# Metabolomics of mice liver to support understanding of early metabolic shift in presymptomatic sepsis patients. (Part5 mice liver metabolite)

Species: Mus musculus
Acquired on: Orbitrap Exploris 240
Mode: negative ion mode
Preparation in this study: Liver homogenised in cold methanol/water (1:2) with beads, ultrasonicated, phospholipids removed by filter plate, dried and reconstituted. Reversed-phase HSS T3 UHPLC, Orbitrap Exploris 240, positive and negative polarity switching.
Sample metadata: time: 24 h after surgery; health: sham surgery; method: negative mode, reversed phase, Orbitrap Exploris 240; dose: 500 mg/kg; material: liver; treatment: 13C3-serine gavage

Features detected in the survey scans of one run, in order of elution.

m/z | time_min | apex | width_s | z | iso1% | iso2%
89.024 | 2.85 | 3.5e5 | 7 | - | - | -
307.984 | 2.85 | 2.2e5 | 5 | 1 | 13 | -
231.871 | 2.85 | 7.0e4 | 122 | - | - | -
310.932 | 2.85 | 5.2e4 | 5 | - | - | -
144.923 | 2.89 | 3.1e5 | 3 | - | - | -
119.908 | 2.89 | 1.8e5 | 3 | - | - | -
85.947 | 2.89 | 1.6e5 | 4 | - | - | -
101.934 | 2.89 | 1.3e5 | 3 | - | - | -
115.921 | 2.89 | 9.7e4 | 3 | - | - | -
163.897 | 2.89 | 7.9e4 | 3 | - | - | -
134.895 | 2.89 | 7.8e4 | 3 | - | - | -
99.926 | 2.89 | 6.2e4 | 3 | - | - | -
130.936 | 2.89 | 5.7e4 | 3 | - | - | -
285.853 | 2.89 | 5.4e4 | 5 | - | - | -
98.939 | 2.89 | 4.6e4 | 3 | - | - | -
216.870 | 2.89 | 4.5e4 | 20 | - | - | -
147.947 | 2.89 | 4.3e4 | 3 | - | - | -
263.071 | 2.95 | 1.5e5 | 4 | 1 | 9 | -
133.907 | 2.95 | 1.1e5 | 51 | - | - | -
463.793 | 2.95 | 5.6e4 | 71 | - | - | -
453.786 | 2.96 | 6.5e4 | 73 | - | - | -
89.024 | 2.98 | 3.2e5 | 7 | - | - | -
102.949 | 3.01 | 3.2e5 | 21 | - | - | -
180.900 | 3.01 | 1.9e5 | 44 | - | - | -
136.910 | 3.01 | 8.9e4 | 34 | - | - | -
344.031 | 3.04 | 4.9e4 | 4 | - | - | -
332.031 | 3.07 | 1.4e5 | 5 | 1 | 14 | -
322.003 | 3.07 | 1.2e5 | 5 | 1 | 13 | 30
311.974 | 3.07 | 1.0e5 | 4 | - | - | -
313.971 | 3.07 | 5.8e4 | 5 | - | - | -
134.988 | 3.09 | 8.5e4 | 123 | - | - | -
317.937 | 3.16 | 9.5e4 | 5 | - | - | -
319.934 | 3.16 | 5.1e4 | 5 | - | - | -
327.965 | 3.16 | 4.5e4 | 5 | - | - | -
199.899 | 3.20 | 2.1e5 | 93 | - | - | -
220.909 | 3.20 | 8.1e4 | 91 | - | - | -
171.879 | 3.20 | 4.8e4 | 45 | - | - | -
496.790 | 3.21 | 6.1e4 | 90 | - | - | -
136.902 | 3.21 | 4.7e4 | 119 | - | - | -
89.024 | 3.27 | 3.3e5 | 20 | - | - | -
116.928 | 3.27 | 2.8e5 | 19 | - | - | -
213.873 | 3.27 | 1.3e5 | 71 | - | - | -
102.934 | 3.29 | 7.9e4 | 10 | - | - | -
276.102 | 3.32 | 7.4e4 | 4 | - | - | -
155.874 | 3.33 | 1.9e5 | 44 | - | - | -
249.091 | 3.37 | 1.8e5 | 5 | 1 | 10 | -
173.987 | 3.38 | 1.2e5 | 4 | - | - | -
157.872 | 3.40 | 1.3e5 | 48 | - | - | -
494.790 | 3.40 | 7.2e4 | 83 | - | - | -
102.949 | 3.41 | 3.2e5 | 10 | - | - | -
439.097 | 3.43 | 5.2e4 | 6 | 1 | 24 | -
68.996 | 3.45 | 3.2e5 | 4 | - | - | -
123.902 | 3.45 | 1.8e5 | 43 | - | - | -
352.853 | 3.45 | 7.5e4 | 82 | - | - | -
89.024 | 3.46 | 3.0e5 | 10 | - | - | -
223.902 | 3.46 | 1.4e5 | 119 | - | - | -
102.934 | 3.46 | 8.4e4 | 36 | - | - | -
309.856 | 3.46 | 5.0e4 | 69 | - | - | -
244.130 | 3.48 | 1.4e5 | 5 | 1 | 14 | -
91.912 | 3.52 | 9.7e4 | 119 | - | - | -
205.936 | 3.53 | 5.7e4 | 94 | - | - | -
173.093 | 3.54 | 3.4e5 | 4 | 1 | 7 | -
203.104 | 3.54 | 6.9e4 | 5 | - | - | -
145.941 | 3.54 | 5.1e4 | 9 | - | - | -
318.016 | 3.54 | 4.4e4 | 4 | - | - | -
498.785 | 3.57 | 5.7e4 | 69 | 1 | 25 | 82
148.919 | 3.59 | 5.0e4 | 142 | - | - | -
188.056 | 3.61 | 1.5e5 | 5 | - | - | -
248.904 | 3.61 | 1.0e5 | 91 | - | - | -
275.919 | 3.61 | 1.0e5 | 83 | - | - | -
303.913 | 3.61 | 9.5e4 | 83 | - | - | -
252.916 | 3.61 | 8.6e4 | 90 | - | - | -
141.912 | 3.61 | 7.0e4 | 92 | - | - | -
192.929 | 3.61 | 4.4e4 | 95 | - | - | -
129.867 | 3.62 | 1.5e5 | 74 | - | - | -
145.881 | 3.62 | 7.0e4 | 48 | - | - | -
155.910 | 3.62 | 5.6e4 | 119 | - | - | -
656.715 | 3.66 | 1.3e5 | 56 | - | - | -
153.912 | 3.68 | 1.8e5 | 92 | - | - | -
116.928 | 3.70 | 2.9e5 | 32 | - | - | -
157.863 | 3.70 | 5.8e4 | 69 | - | - | -
119.907 | 3.70 | 5.1e4 | 8 | - | - | -
554.124 | 3.71 | 1.5e5 | 6 | 1 | 33 | 20
145.941 | 3.73 | 4.9e4 | 11 | - | - | -
244.130 | 3.77 | 3.3e5 | 5 | 1 | 11 | -
167.021 | 3.77 | 1.3e5 | 5 | - | - | -
226.900 | 3.78 | 7.3e4 | 91 | - | - | -
102.949 | 3.81 | 3.2e5 | 27 | - | - | -
145.941 | 3.81 | 5.1e4 | 15 | - | - | -
132.868 | 3.82 | 3.5e5 | 18 | - | - | -
179.936 | 3.82 | 1.8e5 | 121 | - | - | -
392.945 | 3.82 | 5.4e4 | 6 | - | - | -
265.989 | 3.82 | 5.4e4 | 4 | - | - | -
163.941 | 3.83 | 2.6e5 | 121 | - | - | -
342.997 | 3.83 | 2.5e5 | 4 | - | - | -
360.099 | 3.83 | 2.5e5 | 3 | 1 | 18 | -
264.981 | 3.83 | 2.1e5 | 4 | - | - | -
276.019 | 3.83 | 1.4e5 | 4 | - | - | -
133.907 | 3.83 | 1.3e5 | 67 | - | - | -
231.020 | 3.83 | 1.0e5 | 4 | - | - | -
